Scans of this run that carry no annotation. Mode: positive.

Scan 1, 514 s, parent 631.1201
[109.1049] 424
[124.0959] 333
[173.0981] 354
[226.9497] 364
[242.9575] 384
[252.8658] 323
[255.0670] 525
[274.9868] 535
[284.8528] 354
[304.9884] 414
[313.8491] 424
[331.8024] 323
[345.3555] 374
[362.1811] 384
[362.9163] 475
[369.3943] 444
[377.7417] 374
[411.1392] 465
[421.2696] 444
[456.2866] 344
[474.3049] 424
[528.4945] 333
[530.3742] 374
[533.3280] 525
[545.4848] 344
[563.3720] 364
[572.0073] 596
[577.4227] 475
[586.4585] 1000
[589.4410] 485
[592.3438] 364
[599.3981] 424
[609.7383] 424
[616.5244] 354
[628.4918] 394
[628.8959] 414

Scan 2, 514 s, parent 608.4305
[128.9540] 265
[129.9889] 465
[147.0622] 465
[148.0631] 497
[149.0436] 330
[186.7894] 330
[205.0539] 351
[207.0343] 362
[207.2027] 276
[220.8776] 319
[246.1544] 281
[265.0263] 476
[266.2133] 259
[267.0008] 649
[267.9918] 389
[269.9805] 254
[281.0548] 1000
[285.0108] 735
[298.9366] 297
[299.0602] 292
[300.0647] 384
[323.2414] 303
[326.9705] 292
[342.0243] 270
[355.0653] 708
[356.0768] 730
[364.8304] 259
[378.1448] 286
[400.9788] 276
[407.9098] 270
[487.1034] 276
[570.5574] 292
[593.4886] 405
[605.4225] 600
[605.8876] 265
[606.3937] 281

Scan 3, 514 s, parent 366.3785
[102.0959] 410
[156.0833] 97
[170.8590] 343
[171.0958] 261
[177.1479] 343
[180.0083] 246
[182.1509] 276
[184.8767] 142
[184.8983] 112
[197.1040] 75
[199.9616] 284
[211.1317] 433
[212.1422] 269
[216.1732] 269
[224.1463] 276
[226.9380] 254
[240.1832] 351
[284.0478] 127
[284.3005] 1000
[284.8836] 179
[285.2919] 425
[285.3306] 52
[286.1144] 90
[286.3030] 351
[307.1722] 239
[321.1301] 269
[348.1840] 336
[350.1402] 179
[363.2393] 239

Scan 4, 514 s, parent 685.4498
[77.9572] 381
[91.0736] 391
[135.0753] 362
[149.0444] 495
[184.8929] 419
[187.0697] 495
[224.0599] 505
[226.9680] 381
[281.0469] 695
[285.0099] 467
[341.0256] 438
[342.0169] 371
[359.0292] 657
[399.2376] 457
[401.1926] 467
[418.9771] 467
[430.0806] 410
[433.1008] 391
[434.1659] 410
[474.3093] 572
[474.3744] 410
[496.3094] 438
[547.4166] 572
[552.7801] 505
[566.3436] 381
[571.6418] 391
[590.5539] 419
[617.5885] 410
[621.0209] 391
[637.4208] 448
[681.4555] 352
[681.9388] 371
[682.0895] 600
[683.3740] 371
[683.4365] 1000
[683.6183] 695

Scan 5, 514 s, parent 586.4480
[107.0876] 183
[116.0691] 235
[153.0571] 183
[170.0301] 226
[184.0580] 204
[212.0785] 183
[217.7915] 278
[240.1099] 200
[245.1063] 174
[250.0673] 239
[278.0852] 196
[281.8282] 235
[294.9685] 217
[301.2501] 183
[306.1183] 513
[307.1327] 322
[315.2086] 217
[318.9297] 230
[362.1882] 683
[365.2943] 174
[400.9574] 178
[404.0999] 204
[409.1507] 196
[418.2503] 1000
[419.2248] 191
[419.2508] 226
[445.8091] 174
[448.1950] 213
[474.3092] 996
[475.3208] 496
[479.3289] 183
[491.4441] 217
[530.3794] 257
[531.3789] 335
[542.4731] 183
[583.8738] 191

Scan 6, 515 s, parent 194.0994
[107.0814] 761
[132.0692] 690
[134.1308] 535
[135.0984] 1000
[148.1140] 591
[152.0627] 591
[152.0669] 732
[159.0964] 310
[167.0716] 479
[178.0616] 774
[192.0861] 662
[194.0990] 549

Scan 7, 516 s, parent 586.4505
[90.9160] 81
[117.0661] 81
[147.1201] 97
[148.1164] 89
[159.9662] 93
[170.0431] 81
[177.7881] 99
[184.0549] 99
[212.0755] 97
[226.0944] 143
[230.0910] 95
[243.9330] 113
[245.0720] 117
[250.0624] 111
[282.1559] 89
[301.2259] 91
[306.1254] 305
[324.2082] 150
[342.2377] 87
[362.1839] 523
[363.1862] 230
[378.7913] 87
[418.2467] 796
[419.1447] 95
[419.2530] 206
[423.7617] 97
[474.3128] 1000
[475.3131] 299
[476.3185] 146
[486.4182] 85
[511.3776] 91
[526.0548] 83
[530.3735] 192
[531.3856] 259
[583.4763] 85
[584.8748] 97

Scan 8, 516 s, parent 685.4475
[129.9934] 1000
[158.9609] 807
[216.9259] 631
[221.1084] 894
[226.9440] 772
[266.9867] 631
[299.0811] 894
[299.1878] 702
[328.3677] 842
[355.0620] 894
[356.0652] 631
[359.0277] 1000
[373.2185] 702
[418.2496] 754
[423.2088] 684
[426.3838] 737
[437.2276] 719
[475.3033] 631
[484.2916] 1000
[510.4014] 649
[547.3652] 719
[556.8585] 702
[587.4238] 649
[600.9495] 666
[616.1153] 824
[646.9479] 912
[649.3852] 719
[656.5204] 649
[678.7926] 912
[681.4449] 824
[681.9178] 666
[682.9576] 824
[683.4422] 666
[683.5581] 807
[683.6236] 772
[683.7693] 789

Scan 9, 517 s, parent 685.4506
[95.0865] 373
[108.0971] 492
[115.0784] 483
[117.0919] 381
[129.9843] 365
[200.0994] 373
[221.0698] 390
[225.0398] 475
[243.9391] 398
[266.9898] 441
[267.0737] 365
[285.0078] 577
[352.0158] 373
[397.8070] 381
[413.0548] 365
[418.2586] 415
[474.3079] 1000
[475.3212] 348
[503.2770] 348
[515.7932] 339
[536.2237] 398
[583.3738] 339
[586.4352] 686
[587.3127] 415
[617.1183] 365
[619.5385] 432
[622.4051] 381
[648.3651] 356
[650.8160] 407
[673.0488] 449
[682.5623] 398
[682.7753] 365
[682.7952] 356
[682.9263] 339
[683.1395] 398
[683.4092] 848

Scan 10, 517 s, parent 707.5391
[75.0949] 130
[107.0733] 268
[122.0979] 1000
[123.1025] 479
[124.0855] 132
[125.0891] 124
[142.0658] 146
[240.0998] 121
[282.1592] 107
[306.1125] 132
[322.8549] 113
[324.2045] 127
[356.2142] 110
[361.1596] 115
[362.1894] 318
[362.2232] 124
[418.2467] 223
[419.2442] 127
[421.2334] 107
[445.2837] 113
[473.9754] 138
[474.3160] 670
[475.3102] 161
[530.3760] 420
[531.3796] 237
[533.4298] 113
[586.4399] 141
[587.4429] 189
[608.3981] 107
[663.4536] 144
[664.4279] 127
[692.2314] 115
[695.0778] 158
[705.2841] 121
[705.4814] 183
[705.5050] 158

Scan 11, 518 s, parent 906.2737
[113.9347] 273
[115.0784] 349
[147.0685] 378
[148.8172] 331
[149.0408] 262
[158.9633] 262
[194.1171] 273
[221.0814] 465
[225.0413] 250
[239.1447] 256
[240.0985] 401
[265.9632] 256
[281.0538] 407
[285.0037] 250
[299.0721] 634
[300.0616] 244
[301.2085] 279
[322.8978] 279
[324.2511] 244
[339.9917] 267
[341.0179] 413
[343.0123] 267
[355.0698] 1000
[356.0676] 512
[360.0297] 256
[361.0150] 279
[363.9412] 279
[402.9683] 308
[415.0271] 256
[429.0874] 395
[429.2901] 285
[430.0781] 448
[432.2643] 250
[666.3635] 244
[837.5029] 302
[904.0924] 256

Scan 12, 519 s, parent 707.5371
[107.0730] 127
[122.0962] 1000
[123.1027] 395
[124.0981] 122
[151.0713] 127
[175.9456] 122
[178.1569] 124
[226.9526] 149
[242.8613] 135
[282.0549] 110
[301.7437] 130
[306.1226] 207
[362.1844] 116
[391.8428] 113
[418.2518] 215
[418.2897] 199
[419.2526] 149
[474.3156] 453
[475.3182] 149
[493.0196] 113
[516.4436] 110
[530.3708] 688
[541.3508] 138
[551.3340] 168
[551.3668] 130
[552.3206] 113
[563.4192] 122
[586.4289] 168
[642.4139] 119
[657.4325] 166
[702.4106] 119
[704.9290] 110
[705.4725] 133
[705.4924] 193
[705.6584] 141
[705.7430] 157

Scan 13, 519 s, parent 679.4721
[73.9916] 402
[148.1113] 391
[152.0735] 425
[156.0059] 437
[175.1360] 414
[184.8916] 506
[221.0577] 368
[257.0160] 506
[263.9251] 483
[322.3326] 460
[343.2136] 379
[360.8755] 425
[362.1924] 460
[383.1415] 425
[419.2344] 494
[441.2939] 391
[459.0328] 713
[467.4631] 609
[474.2957] 471
[512.2142] 414
[512.2715] 552
[546.6521] 391
[551.3060] 391
[552.3533] 379
[560.8333] 379
[592.3679] 425
[608.4113] 391
[619.3691] 437
[626.4127] 494
[662.4533] 448
[665.6999] 379
[675.4492] 540
[676.4497] 494
[676.6102] 402
[677.4399] 1000
[677.4939] 379

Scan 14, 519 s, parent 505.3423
[69.0225] 746
[91.0563] 778
[112.1191] 587
[131.9109] 444
[163.0542] 682
[171.0330] 476
[172.1097] 428
[178.1755] 492
[204.0999] 1000
[206.1151] 682
[230.9458] 936
[243.1157] 651
[247.0947] 572
[252.8676] 809
[270.1664] 428
[310.1262] 746
[313.2711] 587
[322.1111] 508
[323.2158] 428
[325.8151] 444
[346.7840] 635
[349.2686] 381
[381.1728] 476
[406.3508] 540
[412.1971] 540
[421.2287] 381
[424.1831] 682
[457.2649] 714
[475.0022] 397
[476.2089] 572
[502.3257] 413
[503.1424] 572
[503.2852] 714
[503.3380] 572
[503.3627] 825
[503.4419] 492

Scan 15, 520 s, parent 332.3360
[91.0546] 489
[134.0963] 383
[174.1080] 660
[184.0981] 404
[199.0928] 213
[210.9842] 426
[225.1008] 458
[227.0849] 309
[238.1302] 404
[240.2643] 1000
[241.2732] 521
[285.0919] 479
[287.2095] 362
[294.3091] 351
[313.1695] 298
[320.2105] 564
[332.3331] 511

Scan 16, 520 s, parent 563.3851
[97.0940] 586
[158.9646] 629
[161.0252] 371
[184.8902] 600
[189.1552] 486
[211.0363] 814
[226.9620] 614
[254.0640] 400
[260.2139] 514
[266.0931] 600
[290.2363] 500
[301.0739] 371
[306.9001] 329
[320.3530] 671
[333.0657] 457
[359.1352] 629
[372.9917] 357
[385.2214] 429
[428.4329] 300
[429.2861] 514
[436.1795] 443
[472.2569] 329
[495.1660] 429
[497.3563] 686
[519.3750] 429
[520.3506] 314
[547.3513] 500
[549.5699] 343
[559.0258] 486
[559.5106] 457
[560.3772] 400
[560.4102] 571
[561.3808] 1000
[561.4566] 414

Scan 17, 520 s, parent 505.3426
[129.9872] 625
[161.1288] 421
[200.9901] 295
[242.1551] 182
[253.8927] 261
[273.1684] 239
[282.0554] 489
[287.1657] 227
[289.1387] 432
[301.2086] 193
[309.2511] 409
[331.2122] 341
[333.2002] 295
[346.8075] 409
[371.1643] 273
[375.2476] 443
[437.2318] 318
[438.7729] 500
[468.3163] 386
[474.4653] 250
[475.2633] 352
[481.3747] 364
[501.3813] 432
[502.3599] 375
[502.4113] 307
[503.2682] 511
[503.3164] 1000
[503.3544] 386
[503.4474] 364

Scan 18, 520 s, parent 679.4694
[94.0684] 561
[124.9445] 439
[137.1185] 500
[163.1155] 659
[216.0971] 500
[230.9946] 585
[243.0572] 537
[246.0888] 805
[266.9932] 427
[302.0486] 549
[304.9785] 549
[383.1305] 402
[410.1598] 390
[432.9474] 390
[440.1957] 390
[455.1826] 390
[481.3048] 390
[537.3942] 415
[538.4014] 573
[555.1268] 390
[565.3493] 463
[565.5339] 476
[583.3019] 646
[607.3875] 390
[609.4838] 610
[610.4029] 415
[654.0444] 683
[663.6127] 402
[668.9350] 463
[675.4832] 622
[676.2490] 488
[676.4569] 402
[677.1085] 768
[677.4435] 1000
[677.4603] 914
[677.7352] 659

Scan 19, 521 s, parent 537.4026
[111.0389] 106
[129.9869] 115
[132.9857] 129
[135.1126] 115
[159.1119] 126
[165.0696] 152
[174.8840] 109
[180.9579] 112
[185.0720] 117
[199.1270] 143
[213.0830] 140
[215.1011] 160
[225.0118] 160
[254.8901] 146
[260.2338] 106
[265.7984] 123
[266.7988] 115
[271.1524] 175
[274.8163] 109
[275.2586] 135
[302.8246] 100
[318.8061] 135
[319.7948] 126
[357.0797] 115
[363.7942] 115
[369.1923] 100
[369.2163] 135
[385.1755] 115
[416.2049] 106
[456.1822] 155
[469.1663] 135
[479.2734] 103
[534.3051] 129
[535.3373] 224
[535.3817] 364
[537.3950] 1000

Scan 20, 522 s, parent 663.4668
[94.0706] 314
[128.8820] 295
[139.1445] 282
[178.1284] 269
[209.1217] 269
[220.1629] 282
[271.0777] 250
[271.1039] 289
[289.1039] 244
[291.0853] 244
[298.2289] 250
[360.9110] 237
[363.1751] 244
[396.1664] 397
[419.1906] 346
[419.2394] 250
[439.2054] 449
[446.2304] 295
[480.0362] 359
[489.3429] 263
[491.4188] 250
[495.2655] 545
[496.2786] 429
[551.3310] 1000
[552.3229] 673
[577.3868] 256
[590.4053] 289
[607.3919] 1000
[608.4018] 378
[609.4066] 455
[648.5858] 263
[659.4642] 250
[661.0891] 314
[661.4767] 301
[661.6003] 295
[663.4637] 378

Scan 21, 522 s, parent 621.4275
[129.9937] 152
[147.0819] 149
[166.7994] 140
[196.9592] 168
[209.1991] 127
[222.9773] 130
[225.1700] 159
[240.9593] 943
[242.9570] 276
[244.9698] 130
[251.1197] 130
[299.0199] 124
[315.0397] 156
[316.0650] 124
[317.0555] 140
[329.2455] 133
[335.0600] 343
[372.2665] 146
[388.1930] 140
[411.1484] 321
[412.1539] 136
[413.1611] 136
[419.2272] 143
[521.2194] 124
[539.7752] 140
[551.3831] 127
[553.3056] 136
[553.3948] 140
[578.3254] 324
[579.3245] 276
[579.3611] 298
[583.5966] 152
[619.4001] 295
[619.5045] 127
[619.8721] 181
[621.4194] 1000

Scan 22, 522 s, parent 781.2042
[112.1322] 205
[117.0906] 237
[122.0978] 1000
[123.0919] 228
[124.0865] 232
[150.0365] 205
[155.0386] 195
[175.1342] 274
[185.1072] 288
[197.9733] 219
[204.9774] 223
[237.7808] 228
[255.1666] 223
[267.8108] 223
[269.9942] 200
[282.0591] 228
[285.0086] 200
[286.0106] 209
[297.0786] 274
[299.0576] 223
[299.1129] 251
[299.8120] 232
[301.0565] 205
[312.2798] 205
[343.0224] 195
[344.0156] 214
[355.0758] 237
[356.0771] 228
[417.7411] 223
[559.3472] 242
[706.4070] 214
[755.8453] 209
[778.5709] 200
[779.0135] 205
[779.5231] 302
[779.5419] 363

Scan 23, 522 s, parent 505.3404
[121.1060] 126
[176.1074] 151
[184.8906] 115
[215.0982] 144
[219.2101] 133
[233.1326] 119
[298.2598] 144
[314.2207] 133
[344.1522] 133
[349.1882] 137
[370.3604] 140
[381.1977] 112
[409.1658] 183
[409.2686] 122
[419.2231] 155
[421.2509] 137
[422.2032] 119
[428.7059] 130
[445.2892] 119
[446.8739] 162
[447.2553] 130
[453.4445] 133
[455.4556] 119
[458.2761] 119
[467.3230] 119
[468.3950] 212
[483.0760] 155
[488.2692] 180
[491.2423] 187
[502.3787] 133
[502.5018] 140
[502.6580] 137
[503.2561] 112
[503.3204] 126
[503.4372] 137
[505.3357] 1000

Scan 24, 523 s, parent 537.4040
[107.0835] 30
[109.0969] 25
[112.0498] 29
[125.9008] 27
[129.9890] 29
[163.1537] 41
[185.2341] 27
[201.8574] 28
[218.8739] 27
[232.9499] 26
[288.1279] 28
[293.1734] 27
[320.0683] 28
[330.8141] 28
[340.7043] 42
[345.7817] 27
[355.0360] 28
[361.2205] 30
[369.2048] 39
[370.1683] 32
[370.1972] 32
[408.7947] 30
[421.2419] 32
[436.8991] 48
[464.4740] 28
[476.7747] 41
[492.7821] 33
[493.4495] 33
[497.3744] 28
[499.3871] 39
[501.2569] 27
[504.4971] 29
[510.0961] 29
[534.3776] 27
[535.8694] 27
[537.3968] 1000

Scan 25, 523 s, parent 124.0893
[92.0506] 151
[106.0655] 1000
[107.0742] 336
[108.0682] 139
[121.0795] 185
[121.0946] 168
[122.0955] 177

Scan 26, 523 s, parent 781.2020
[122.0971] 1000
[129.9867] 361
[167.0459] 352
[223.0667] 910
[224.0660] 680
[225.0494] 418
[230.9947] 352
[269.0001] 410
[281.0422] 377
[282.0514] 369
[284.0177] 361
[285.0007] 369
[286.0102] 352
[299.0745] 861
[300.9843] 361
[342.0208] 369
[353.3243] 402
[356.0736] 533
[357.0689] 787
[358.0665] 467
[358.9959] 402
[371.2451] 369
[431.1027] 434
[489.6502] 426
[510.2534] 377
[551.3307] 410
[663.5464] 377
[683.4471] 582
[701.2576] 369
[711.4559] 516
[722.9260] 500
[749.4942] 475
[772.6035] 434
[778.8933] 484
[779.4951] 393

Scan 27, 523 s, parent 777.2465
[89.8791] 111
[94.0318] 113
[121.9088] 113
[149.0425] 322
[167.0614] 107
[169.0661] 111
[176.8553] 107
[207.0313] 364
[223.0659] 243
[225.0456] 115
[227.0431] 132
[227.2050] 123
[234.8950] 117
[266.9977] 318
[267.0241] 130
[281.0528] 625
[285.0111] 146
[286.0079] 117
[287.0040] 130
[299.0653] 423
[300.0656] 275
[341.0181] 225
[342.0203] 158
[344.9754] 136
[355.0707] 1000
[356.0714] 302
[359.0307] 397
[360.0279] 168
[361.0303] 115
[371.0947] 213
[374.0882] 117
[429.0822] 113
[431.0792] 146
[445.2631] 117
[537.3873] 150
[774.0020] 109

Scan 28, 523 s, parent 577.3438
[100.9480] 163
[158.9760] 219
[163.9785] 199
[168.9396] 617
[169.0843] 179
[170.9427] 173
[186.9473] 219
[187.0045] 291
[214.9664] 199
[222.9533] 204
[223.9557] 224
[233.1839] 240
[235.0293] 204
[240.9584] 1000
[242.9559] 964
[264.2718] 240
[299.2500] 260
[318.0880] 240
[318.7380] 173
[345.0678] 255
[355.2536] 235
[394.1756] 168
[409.1507] 439
[411.1408] 204
[429.2905] 179
[459.2770] 184
[489.3376] 204
[524.4057] 179
[535.3832] 173
[536.4362] 260
[553.3519] 168
[574.3878] 301
[574.8707] 204
[575.3587] 260
[575.5412] 168
[577.3494] 393

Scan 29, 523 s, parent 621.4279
[123.1005] 139
[129.9826] 139
[136.1089] 157
[136.1252] 130
[150.1386] 130
[155.9914] 136
[186.9419] 160
[188.2422] 136
[188.9419] 154
[196.8387] 151
[199.9504] 133
[224.9337] 139
[240.9592] 657
[241.9623] 195
[242.9561] 1000
[242.9859] 136
[244.9614] 154
[261.0366] 151
[277.0607] 136
[333.1241] 148
[389.2596] 154
[409.1487] 388
[410.1502] 216
[411.1387] 465
[440.7181] 151
[487.3012] 145
[523.1195] 166
[523.2264] 204
[537.3962] 278
[563.3544] 139
[577.3369] 408
[578.3456] 284
[579.3319] 411
[579.7171] 157
[581.3907] 142
[619.3964] 704

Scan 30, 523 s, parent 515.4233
[89.0057] 764
[115.0226] 618
[116.0262] 709
[120.8475] 764
[133.0245] 564
[135.1146] 618
[143.0186] 654
[145.0059] 1000
[161.0253] 600
[185.0906] 636
[190.1475] 909
[201.1257] 618
[204.1458] 927
[247.2486] 836
[274.1959] 691
[293.2313] 782
[301.7963] 909
[304.7806] 709
[319.7942] 582
[356.2070] 509
[369.3760] 454
[372.3119] 473
[380.2805] 709
[386.2536] 872
[388.3060] 473
[403.2404] 836
[414.1602] 709
[427.8607] 727
[428.0501] 745
[442.4454] 473
[447.2350] 454
[448.3595] 564
[473.2871] 454
[512.5443] 454
[513.4144] 982

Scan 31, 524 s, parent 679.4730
[123.1005] 371
[164.1416] 328
[172.1362] 336
[179.1123] 397
[223.0631] 500
[244.7980] 319
[273.1587] 422
[274.1794] 310
[380.2339] 414
[395.2551] 319
[398.1648] 440
[402.9607] 319
[406.2394] 362
[407.3594] 328
[455.3018] 336
[456.4705] 302
[477.2703] 440
[505.3379] 380
[506.6989] 336
[511.2594] 371
[521.3321] 405
[537.3804] 310
[538.4078] 345
[538.5449] 388
[539.3884] 362
[549.3230] 388
[551.3587] 336
[567.2963] 362
[602.9861] 319
[635.5029] 354
[652.1019] 483
[663.4747] 336
[676.4627] 422
[677.3834] 397
[677.4549] 1000
[677.5647] 371

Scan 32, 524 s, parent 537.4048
[67.9520] 525
[109.1011] 515
[138.0875] 465
[145.1067] 594
[169.0533] 584
[185.0907] 426
[216.8030] 485
[247.2363] 475
[265.1333] 495
[268.9810] 416
[271.8316] 455
[282.0691] 465
[290.1010] 406
[291.8018] 436
[293.1804] 436
[294.1456] 426
[308.2199] 475
[328.6820] 455
[337.0700] 465
[356.7145] 604
[359.7092] 416
[363.2018] 426
[368.3518] 465
[369.2130] 1000
[369.2681] 416
[372.2430] 475
[387.1540] 416
[392.2341] 495
[423.9835] 446
[433.2213] 663
[437.2739] 475
[451.1244] 416
[503.4653] 426
[524.3679] 455
[532.3142] 416
[535.3356] 594

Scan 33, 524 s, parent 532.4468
[47.9700] 260
[53.9050] 179
[89.0095] 204
[95.0886] 179
[105.0054] 326
[115.0221] 184
[123.0079] 260
[123.1205] 219
[132.9649] 224
[135.1170] 204
[142.0636] 296
[143.0158] 1000
[145.0132] 204
[145.0995] 214
[161.0295] 235
[162.0347] 265
[163.0090] 199
[210.8775] 245
[254.2102] 209
[289.8062] 204
[329.2090] 260
[350.2858] 219
[358.3441] 219
[367.2678] 209
[377.1860] 199
[381.8076] 250
[382.2199] 189
[419.3694] 240
[456.4070] 194
[465.3712] 214
[487.3367] 199
[494.4362] 235
[525.1794] 189
[529.3673] 224
[529.4321] 352
[532.4470] 235

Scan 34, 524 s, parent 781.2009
[79.8845] 256
[115.0764] 239
[122.0973] 1000
[129.9868] 250
[147.0672] 467
[149.0628] 295
[169.0507] 333
[175.1439] 244
[181.1023] 267
[197.9854] 272
[207.0311] 267
[207.1857] 283
[220.1685] 311
[224.0615] 267
[225.0384] 295
[265.9636] 267
[282.0490] 233
[283.0359] 261
[285.0117] 361
[343.0192] 394
[355.0699] 456
[358.0647] 361
[360.0301] 295
[361.0154] 367
[449.3254] 289
[487.3219] 256
[518.3737] 272
[561.3960] 239
[741.9672] 244
[765.0490] 306
[777.5076] 250
[777.5909] 295
[778.5037] 278
[778.8456] 278
[779.5425] 306

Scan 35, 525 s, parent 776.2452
[144.8215] 253
[149.0511] 258
[160.1275] 291
[174.1187] 286
[223.0624] 478
[225.0447] 264
[225.1310] 264
[233.1840] 280
[252.1391] 253
[255.2400] 286
[263.1214] 264
[264.8936] 297
[265.1408] 275
[266.9878] 385
[267.0088] 308
[267.7225] 253
[268.9962] 302
[281.0518] 802
[285.0103] 527
[287.0008] 258
[299.0608] 604
[301.0743] 330
[325.9814] 269
[341.0105] 450
[355.0750] 1000
[356.0630] 544
[357.0693] 637
[358.0578] 291
[359.0257] 654
[379.2413] 253
[402.9569] 357
[437.2739] 286
[548.2743] 280
[555.8406] 280
[582.3757] 302
[755.4730] 280

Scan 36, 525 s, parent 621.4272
[133.0865] 95
[151.0840] 99
[152.9440] 105
[168.9415] 131
[169.9395] 87
[173.0760] 87
[186.9481] 162
[187.0753] 103
[213.1525] 91
[219.1715] 103
[222.9411] 127
[233.2478] 91
[240.1156] 103
[240.9595] 826
[241.9611] 156
[242.9580] 542
[243.0171] 89
[243.9663] 174
[244.9682] 109
[332.2240] 99
[368.8180] 89
[409.1481] 196
[410.1512] 91
[411.1399] 505
[412.1446] 344
[446.2593] 89
[537.3922] 123
[537.4327] 89
[538.4024] 113
[577.3372] 426
[578.3406] 469
[579.3322] 192
[580.3428] 206
[619.4061] 143
[619.4471] 141
[621.4189] 1000

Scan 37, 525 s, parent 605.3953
[115.9813] 244
[121.0621] 225
[149.0506] 269
[162.1284] 294
[185.1313] 225
[193.1896] 200
[224.2091] 225
[227.1212] 319
[249.1426] 275
[255.2331] 325
[262.1377] 337
[262.1731] 213
[281.0638] 200
[321.1697] 300
[351.8894] 250
[359.2488] 213
[369.2118] 312
[372.1969] 244
[388.3258] 294
[441.2659] 219
[461.0576] 319
[484.8399] 256
[537.3903] 737
[538.4031] 1000
[539.3893] 206
[540.3867] 363
[563.4067] 206
[564.4323] 269
[564.4796] 250
[601.9753] 256
[602.3660] 281
[602.4574] 356
[603.3724] 519
[603.4181] 850
[603.5341] 206
[603.5735] 194

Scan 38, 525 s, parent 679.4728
[107.0898] 659
[117.0878] 511
[130.1593] 500
[197.0707] 409
[197.1154] 421
[226.9533] 523
[359.2073] 500
[382.1460] 443
[455.2002] 477
[463.2611] 421
[467.3095] 432
[490.3951] 557
[495.2754] 489
[496.2668] 477
[519.3394] 568
[528.0020] 716
[537.3882] 614
[540.3912] 409
[566.3489] 659
[586.7494] 500
[608.3009] 409
[631.3908] 455
[639.5286] 421
[654.1368] 455
[660.5432] 511
[663.4271] 421
[663.9673] 398
[673.6645] 511
[675.9600] 466
[677.4278] 863
[677.4443] 659
[677.4895] 1000
[677.6635] 409
[677.7568] 557
[677.9122] 466
[677.9485] 466

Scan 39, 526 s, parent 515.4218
[77.9465] 124
[89.0037] 93
[105.0004] 269
[106.0704] 111
[115.0214] 124
[133.0304] 194
[138.1363] 98
[143.0159] 1000
[143.0518] 114
[144.0152] 114
[161.0249] 300
[172.1255] 119
[179.0401] 124
[191.0044] 103
[215.1792] 160
[235.0442] 114
[245.1933] 124
[303.2116] 114
[318.7979] 106
[324.1962] 114
[401.2718] 124
[403.6715] 121
[426.8027] 101
[440.2663] 106
[442.1601] 109
[461.2703] 98
[473.2820] 106
[506.2010] 98
[513.4162] 235
[515.4198] 214

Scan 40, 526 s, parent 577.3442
[122.9348] 127
[159.9333] 153
[167.1126] 143
[170.9421] 160
[181.1474] 163
[183.1082] 127
[186.9440] 140
[196.9435] 137
[199.9445] 133
[215.1266] 143
[217.1896] 163
[222.9468] 323
[224.9473] 173
[227.2047] 147
[227.2317] 177
[238.2129] 137
[240.9583] 1000
[241.9592] 143
[242.9545] 610
[243.9545] 207
[372.2153] 130
[388.1877] 137
[388.4034] 170
[409.1507] 230
[410.1572] 320
[411.1459] 227
[412.1813] 130
[412.2985] 133
[504.3220] 143
[509.3898] 177
[516.3354] 137
[527.3835] 167
[533.3622] 133
[535.3618] 127
[574.4056] 227
[575.3235] 153

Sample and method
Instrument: maXis
Extract: methanol
Run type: standard
Dose: 10 µM
Data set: NIH Pharmacologically Active Library
MassIVE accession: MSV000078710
